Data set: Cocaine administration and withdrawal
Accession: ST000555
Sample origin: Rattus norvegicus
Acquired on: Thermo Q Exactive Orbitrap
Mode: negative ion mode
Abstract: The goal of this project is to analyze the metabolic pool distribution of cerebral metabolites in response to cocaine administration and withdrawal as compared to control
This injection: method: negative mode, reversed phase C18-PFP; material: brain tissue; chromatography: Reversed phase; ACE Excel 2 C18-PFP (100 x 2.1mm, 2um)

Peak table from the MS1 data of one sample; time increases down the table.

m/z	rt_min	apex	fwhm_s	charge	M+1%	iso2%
397.3	4.89	4.5e4	2	1	26	-
190.2	4.91	5.8e6	2	1	12	2
189.5	4.91	2.1e6	1	-	-	-
188.5	4.91	1.8e5	3	-	-	-
241.2	4.91	7.6e5	3	1	17	4
215.2	4.91	9.0e4	2	1	12	-
171.1	4.93	5.8e4	2	1	16	-
422.2	4.95	8.8e4	2	1	28	13
412.8	4.98	6.8e4	1	1	14	-
514.3	4.99	6.4e4	2	1	29	17
267.2	5.00	4.8e4	4	1	23	-
243.2	5.00	2.7e5	2	1	16	-
241.2	5.01	3.8e5	2	1	16	-
407.3	5.02	8.0e5	2	1	26	5
837.6	5.02	1.2e5	3	1	54	14
491.0	5.02	9.6e4	2	1	30	-
815.5	5.02	5.9e4	2	1	78	-
279.2	5.03	6.1e4	2	-	-	-
223.2	5.04	1.1e5	2	1	18	-
243.2	5.05	1.7e6	1	1	16	2
293.2	5.06	4.4e4	9	-	-	-
221.1	5.07	2.1e6	2	1	14	-
269.2	5.07	3.3e5	3	1	21	-
316.2	5.07	4.3e4	4	-	-	-
255.2	5.07	1.8e5	2	1	15	-
197.1	5.07	1.7e5	2	1	16	-
327.2	5.07	4.9e4	3	1	22	-
277.1	5.08	5.3e5	2	1	18	-
317.2	5.08	7.8e4	2	-	-	-
194.1	5.08	4.4e4	2	1	15	-
249.1	5.10	2.1e5	2	1	20	6
241.2	5.12	2.4e5	2	1	16	-
317.2	5.13	2.8e5	2	1	23	-
659.3	5.13	1.0e5	2	1	30	-
681.3	5.13	5.9e4	2	1	33	-
271.2	5.14	7.1e5	3	1	18	3
295.3	5.14	1.7e5	3	1	22	-
635.3	5.14	6.3e5	2	1	27	7
657.2	5.14	2.1e5	2	1	29	-
391.3	5.16	1.3e5	2	1	25	7
267.2	5.16	7.8e4	2	-	-	-
223.2	5.16	1.9e6	1	1	17	-
495.2	5.16	7.3e4	3	-	-	-
496.2	5.16	4.9e4	2	1	20	-
247.1	5.17	1.1e7	1	1	15	2
211.2	5.17	2.5e5	1	1	15	-
470.7	5.17	4.6e4	1	1	25	-
199.2	5.18	1.4e6	2	1	15	1
297.3	5.18	7.5e5	2	1	18	-
661.3	5.18	4.2e5	2	1	28	7
683.3	5.18	1.5e5	2	1	27	-
330.2	5.18	6.2e4	2	-	-	-
285.2	5.19	9.8e4	2	-	-	-
397.1	5.20	7.0e4	2	1	26	-
225.2	5.22	7.8e6	2	1	13	2
265.1	5.22	1.3e5	2	1	20	-
261.2	5.22	6.7e4	2	1	27	-
297.2	5.23	6.5e5	2	1	23	-
286.2	5.23	7.3e4	2	-	-	-
249.2	5.24	1.6e7	2	1	16	3
474.9	5.24	1.5e5	2	1	15	15
273.1	5.24	1.1e5	2	1	21	-
237.2	5.24	1.1e5	3	1	14	-
501.1	5.24	8.2e4	2	1	35	-
663.3	5.24	4.9e4	2	1	44	-
498.8	5.24	2.6e5	3	1	46	-
464.1	5.24	8.6e4	2	1	10	-
474.3	5.24	6.6e4	2	-	-	-
461.3	5.24	4.7e4	2	-	-	-
213.2	5.25	1.6e7	2	1	13	1
299.3	5.25	2.3e6	2	1	18	2
591.3	5.25	1.0e5	2	1	50	-
938.9	5.25	7.4e4	4	1	63	-
427.8	5.25	5.8e4	2	1	31	-
385.0	5.26	5.5e4	2	-	-	-
293.3	5.26	5.4e4	2	-	-	-
821.6	5.26	4.5e4	9	-	-	-
275.2	5.27	5.2e6	1	1	17	-
233.2	5.27	6.2e4	2	1	22	-
263.3	5.28	9.1e4	2	1	17	-
395.0	5.28	5.6e4	3	-	-	-
251.2	5.28	4.3e6	2	1	19	-
311.2	5.28	6.3e5	2	1	20	6
542.1	5.28	6.0e4	3	1	39	-
833.5	5.28	5.0e4	11	-	-	-
239.2	5.29	1.5e6	2	1	18	-
617.3	5.29	1.0e6	1	1	29	-
281.3	5.29	5.3e5	3	1	20	-
518.2	5.29	1.1e5	2	-	-	-
291.2	5.29	1.1e5	2	-	-	-
939.7	5.29	6.1e4	3	-	-	-
398.8	5.30	1.8e5	3	-	-	-
254.4	5.30	4.3e6	1	-	-	-
593.3	5.30	1.3e6	2	1	33	-
354.8	5.30	1.5e5	3	1	30	-
482.2	5.30	1.0e5	1	-	-	-
353.3	5.30	5.4e4	2	-	-	-
227.2	5.31	1.7e7	1	1	14	2
454.8	5.31	4.1e5	1	-	-	-
504.7	5.31	3.2e5	2	-	-	-
494.3	5.31	2.2e5	1	1	35	-
582.9	5.31	6.6e4	2	1	35	-
746.5	5.31	6.4e4	5	1	68	-
289.3	5.31	5.2e4	3	-	-	-
301.2	5.31	4.1e7	2	1	19	3
569.3	5.31	1.5e6	2	1	28	6
632.9	5.31	1.2e5	2	1	28	-
528.3	5.31	8.4e4	3	-	-	-
859.7	5.31	8.2e4	3	1	35	-
893.1	5.31	7.3e4	1	-	-	-
385.1	5.31	4.5e4	2	-	-	-
277.3	5.32	2.4e7	2	1	22	2
602.7	5.32	3.1e6	2	1	28	-
578.7	5.32	1.9e6	2	-	-	-
554.4	5.32	4.0e5	2	-	-	-
580.9	5.32	1.1e5	2	-	-	-
577.1	5.32	8.7e4	2	-	-	-
660.4	5.32	7.3e4	2	-	-	-
661.4	5.32	6.3e4	2	1	38	-
625.4	5.32	5.2e4	1	-	-	-
295.4	5.32	4.9e4	2	-	-	-
347.1	5.32	4.6e4	2	-	-	-
265.4	5.33	2.9e5	2	1	18	-
481.2	5.33	9.2e4	2	-	-	-
481.8	5.33	8.6e4	2	-	-	-
323.2	5.33	6.1e4	2	-	-	-
878.3	5.33	5.5e4	3	-	-	-
530.8	5.33	1.8e6	1	1	45	-
325.3	5.33	6.9e5	2	1	26	-
529.5	5.33	2.2e5	3	-	-	-
609.2	5.33	1.0e5	2	-	-	-
365.6	5.33	1.0e5	3	1	32	-
346.3	5.33	8.2e4	5	-	-	-
822.5	5.33	5.2e4	3	-	-	-
944.2	5.33	4.9e4	5	-	-	-
293.2	5.33	4.5e4	2	-	-	-
253.2	5.34	1.0e8	2	1	15	2
506.8	5.34	1.8e7	2	1	26	6
716.6	5.34	1.2e5	5	-	-	-
519.0	5.34	7.1e4	3	-	-	-
688.5	5.34	6.5e4	4	-	-	-
645.8	5.34	5.9e4	3	-	-	-
517.6	5.34	5.3e4	2	-	-	-
285.6	5.34	5.1e4	2	-	-	-
677.1	5.34	4.9e4	3	1	46	-
740.4	5.34	4.8e4	3	-	-	-
698.9	5.34	4.7e4	2	-	-	-
619.3	5.35	2.1e6	2	1	39	10
505.8	5.35	1.9e6	2	-	-	-
496.1	5.35	3.0e5	2	-	-	-
684.2	5.35	9.1e4	2	1	26	-
585.4	5.35	8.9e4	3	-	-	-
351.0	5.35	6.5e4	2	-	-	-
922.6	5.35	5.3e4	3	-	-	-
869.2	5.35	4.7e4	2	-	-	-
494.8	5.35	8.3e5	1	-	-	-
595.3	5.36	3.1e6	2	1	32	7
556.8	5.36	2.7e5	3	-	-	-
315.3	5.36	1.2e5	1	-	-	-
271.3	5.36	5.0e4	1	-	-	-
537.7	5.36	5.0e4	3	-	-	-
241.3	5.36	6.9e6	2	1	16	1
654.5	5.36	6.1e4	2	-	-	-
327.2	5.37	6.6e6	2	1	23	-
520.4	5.37	4.7e5	2	-	-	-
636.3	5.37	5.9e4	2	-	-	-
386.9	5.37	5.6e4	2	-	-	-
303.3	5.38	3.8e7	2	1	22	3
582.1	5.38	1.9e6	2	-	-	-
583.8	5.38	1.4e6	2	1	17	-
481.4	5.38	8.2e5	2	1	41	9
630.7	5.38	5.4e5	2	-	-	-
857.5	5.38	4.5e5	5	1	41	18
631.6	5.38	3.6e5	2	-	-	-
629.5	5.38	1.5e5	3	-	-	-
349.1	5.38	9.7e4	2	-	-	-
747.5	5.38	6.8e4	2	-	-	-
662.5	5.38	6.5e4	2	-	-	-
279.3	5.38	6.5e7	2	1	19	2
558.9	5.38	6.8e6	2	1	30	3
606.8	5.38	1.9e6	2	1	43	-
558.2	5.38	1.6e6	2	-	-	-
339.3	5.38	6.0e5	2	1	15	-
345.4	5.38	2.3e5	4	-	-	-
759.5	5.38	8.3e4	2	1	51	-
377.0	5.38	7.7e4	1	-	-	-
311.2	5.38	5.8e4	2	-	-	-
649.4	5.38	5.1e4	2	-	-	-
625.0	5.38	4.9e4	2	1	58	-
604.3	5.38	4.6e4	3	-	-	-
582.7	5.39	1.3e6	3	-	-	-
557.7	5.39	3.0e5	3	-	-	-
621.4	5.39	2.3e5	2	1	32	-
638.4	5.39	2.2e5	2	1	38	-
291.3	5.39	1.4e5	2	1	20	-
687.5	5.39	1.2e5	4	1	54	-
633.8	5.39	4.5e4	2	-	-	-
267.3	5.40	9.9e6	2	1	20	2
546.7	5.40	1.0e6	2	1	33	-
632.5	5.40	1.3e5	2	-	-	-
